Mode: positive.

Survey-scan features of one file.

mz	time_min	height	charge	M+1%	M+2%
351.153	5.21	6.1e0	-	-	-
357.140	5.22	3.0e1	-	-	-
158.006	5.22	1.6e1	-	-	-
123.044	5.23	2.5e1	-	-	-
114.972	5.23	1.1e1	-	-	-
105.035	5.23	3.2e1	-	-	-
307.078	5.23	3.0e0	-	-	-
551.261	5.24	1.5e1	-	-	-
111.984	5.25	2.8e1	-	-	-
100.506	5.25	1.0e1	-	-	-
163.054	5.26	5.1e0	-	-	-
829.184	5.27	2.4e1	-	-	-
112.959	5.27	1.5e1	-	-	-
892.172	5.27	9.1e0	-	-	-
546.049	5.29	2.4e1	-	-	-
330.071	5.29	1.3e1	-	-	-
101.073	5.29	7.0e0	-	-	-
180.986	5.29	3.0e0	-	-	-
525.120	5.29	3.1e1	-	-	-
593.065	5.29	2.6e1	-	-	-
169.984	5.29	1.2e1	-	-	-
333.098	5.29	6.1e0	-	-	-
1041.185	5.30	3.3e1	1	55	-
757.212	5.30	2.2e1	-	-	-
591.077	5.30	1.2e1	-	-	-
1501.369	5.30	9.1e0	-	-	-
564.113	5.31	8.1e0	-	-	-
1050.181	5.31	7.1e0	-	-	-
330.085	5.33	9.2e0	-	-	-
154.993	5.34	1.9e1	-	-	-
112.017	5.35	2.4e1	-	-	-
158.001	5.36	1.5e1	-	-	-
171.992	5.37	1.7e1	-	-	-
159.961	5.37	1.5e1	-	-	-
156.971	5.37	1.1e1	-	-	-
114.968	5.38	1.6e1	-	-	-
520.237	5.39	2.2e1	-	-	-
127.976	5.40	4.1e0	-	-	-
145.953	5.41	9.1e0	-	-	-
112.961	5.42	1.2e1	-	-	-
149.027	5.44	1.7e1	-	-	-
684.209	5.45	2.3e1	-	-	-
111.518	5.45	5.1e0	-	-	-
100.509	5.46	1.4e1	-	-	-
719.228	5.47	3.5e1	-	-	-
110.018	5.47	1.9e1	-	-	-
154.994	5.47	1.7e1	-	-	-
102.015	5.48	9.1e0	-	-	-
744.227	5.50	3.7e1	-	-	-
111.988	5.50	2.2e1	-	-	-
175.150	5.50	1.8e1	-	-	-
158.002	5.50	1.7e1	-	-	-
145.927	5.50	1.2e1	-	-	-
331.083	5.50	2.6e1	-	-	-
112.961	5.50	1.8e1	-	-	-
496.174	5.50	7.1e0	-	-	-
113.017	5.50	5.1e0	-	-	-
339.080	5.51	2.6e1	-	-	-
112.019	5.52	2.2e1	-	-	-
131.968	5.53	5.1e0	-	-	-
142.983	5.53	4.8e0	-	-	-
491.114	5.55	2.2e1	-	-	-
511.188	5.56	2.4e1	-	-	-
158.005	5.56	1.8e1	-	-	-
275.889	5.56	6.1e0	-	-	-
144.981	5.56	4.1e0	-	-	-
100.508	5.58	1.9e1	-	-	-
145.931	5.58	1.6e1	-	-	-
171.995	5.58	1.5e1	-	-	-
155.000	5.58	1.1e1	-	-	-
111.984	5.59	2.2e1	-	-	-
115.967	5.61	1.7e1	-	-	-
158.008	5.62	1.6e1	-	-	-
141.957	5.63	3.5e1	-	-	-
258.876	5.66	6.1e0	-	-	-
114.971	5.67	1.3e1	-	-	-
127.968	5.67	5.1e0	-	-	-
112.014	5.67	2.8e1	-	-	-
117.961	5.67	1.0e1	-	-	-
567.174	5.69	3.1e1	-	-	-
111.982	5.69	2.3e1	-	-	-
102.018	5.69	1.5e1	-	-	-
112.018	5.71	2.5e1	-	-	-
285.168	5.71	2.0e1	-	-	-
112.961	5.72	1.3e1	-	-	-
110.020	5.72	2.3e1	-	-	-
788.137	5.72	1.1e1	-	-	-
331.083	5.73	6.0e0	-	-	-
154.989	5.74	1.7e1	-	-	-
139.995	5.75	1.2e1	-	-	-
113.009	5.76	4.1e0	-	-	-
159.967	5.77	1.5e1	-	-	-
155.000	5.77	1.4e1	-	-	-
178.988	5.77	4.1e0	-	-	-
129.952	5.78	8.6e0	-	-	-
169.980	5.78	1.7e1	-	-	-
139.981	5.79	1.2e1	-	-	-
184.981	5.79	1.1e1	-	-	-
579.127	5.80	3.0e1	-	-	-
165.979	5.81	5.1e0	-	-	-
102.507	5.81	4.1e0	-	-	-
182.995	5.83	1.0e1	-	-	-
111.519	5.83	9.3e0	-	-	-
199.987	5.84	9.4e0	-	-	-
236.936	5.84	7.1e0	-	-	-
511.212	5.84	6.1e0	-	-	-
115.963	5.86	1.6e1	-	-	-
100.506	5.86	1.5e1	-	-	-
131.973	5.86	6.1e0	-	-	-
112.013	5.87	1.8e1	-	-	-
182.986	5.89	1.5e1	-	-	-
171.146	5.89	1.3e1	-	-	-
139.037	5.89	2.4e1	-	-	-
278.985	5.89	1.0e1	-	-	-
112.524	5.89	4.1e0	-	-	-
117.935	5.90	9.0e0	-	-	-
143.959	5.92	9.6e0	-	-	-
832.213	5.92	5.1e0	-	-	-
100.015	5.92	5.1e0	-	-	-
159.963	5.93	1.5e1	-	-	-
102.012	5.93	7.1e0	-	-	-
111.517	5.94	1.4e1	-	-	-
130.006	5.94	9.1e0	-	-	-
112.960	5.95	1.3e1	-	-	-
1296.907	5.95	3.0e0	-	-	-
112.017	5.97	2.7e1	-	-	-
157.999	5.97	1.6e1	-	-	-
139.990	5.97	1.3e1	-	-	-
1048.239	5.98	1.2e1	-	-	-
100.508	5.99	1.1e1	-	-	-
154.991	6.00	1.7e1	-	-	-
139.986	6.02	1.4e1	-	-	-
149.955	6.02	7.1e0	-	-	-
700.201	6.03	2.8e1	-	-	-
143.962	6.03	1.2e1	-	-	-
126.954	6.04	6.1e0	-	-	-
111.984	6.05	2.5e1	-	-	-
599.121	6.05	9.1e0	-	-	-
125.965	6.05	5.1e0	-	-	-
469.119	6.05	2.2e1	-	-	-
117.965	6.05	6.1e0	-	-	-
139.990	6.06	1.7e1	-	-	-
114.971	6.06	1.5e1	-	-	-
659.210	6.07	2.7e1	-	-	-
159.964	6.08	1.9e1	-	-	-
112.964	6.08	1.4e1	-	-	-
211.143	6.09	5.1e0	-	-	-
100.510	6.10	1.4e1	-	-	-
331.078	6.10	1.3e1	-	-	-
102.016	6.10	1.0e1	-	-	-
452.235	6.10	8.0e0	-	-	-
497.168	6.10	5.1e0	-	-	-
142.958	6.10	4.1e0	-	-	-
140.998	6.11	5.1e0	-	-	-
629.136	6.12	2.4e1	-	-	-
671.197	6.12	1.4e1	-	-	-
211.129	6.13	1.6e1	-	-	-
691.194	6.13	7.9e0	-	-	-
100.014	6.13	5.1e0	-	-	-
112.958	6.14	1.3e1	-	-	-
111.520	6.14	7.1e0	-	-	-
111.984	6.15	2.5e1	-	-	-
169.977	6.15	1.7e1	-	-	-
102.020	6.16	1.2e1	-	-	-
110.525	6.16	7.1e0	-	-	-
182.970	6.16	1.5e1	-	-	-
141.002	6.16	4.1e0	-	-	-
169.983	6.18	1.8e1	-	-	-
158.004	6.19	2.1e1	-	-	-
100.008	6.19	8.1e0	-	-	-
145.933	6.20	1.9e1	-	-	-
236.932	6.20	9.1e0	-	-	-
115.966	6.22	2.6e1	-	-	-
156.970	6.23	1.7e1	-	-	-
138.978	6.23	5.1e0	-	-	-
141.960	6.24	4.0e1	-	-	-
115.076	6.24	1.2e1	-	-	-
140.997	6.24	6.1e0	-	-	-
139.993	6.25	9.1e0	-	-	-
159.968	6.27	2.0e1	-	-	-
791.273	6.29	8.1e0	-	-	-
179.139	6.29	6.3e0	-	-	-
690.200	6.30	1.0e1	-	-	-
131.970	6.30	7.1e0	-	-	-
114.969	6.31	1.7e1	-	-	-
130.004	6.31	8.4e0	-	-	-
138.983	6.31	5.3e0	-	-	-
481.308	6.32	2.9e1	-	-	-
301.256	6.32	2.1e1	-	-	-
147.970	6.32	7.1e0	-	-	-
111.983	6.33	2.1e1	-	-	-
670.189	6.33	1.3e1	-	-	-
111.517	6.33	1.0e1	-	-	-
303.884	6.33	8.1e0	-	-	-
142.969	6.33	7.1e0	-	-	-
137.966	6.33	6.2e0	-	-	-
442.268	6.36	2.7e1	-	-	-
479.161	6.36	1.6e1	-	-	-
111.527	6.36	6.1e0	-	-	-
158.006	6.37	1.9e1	-	-	-
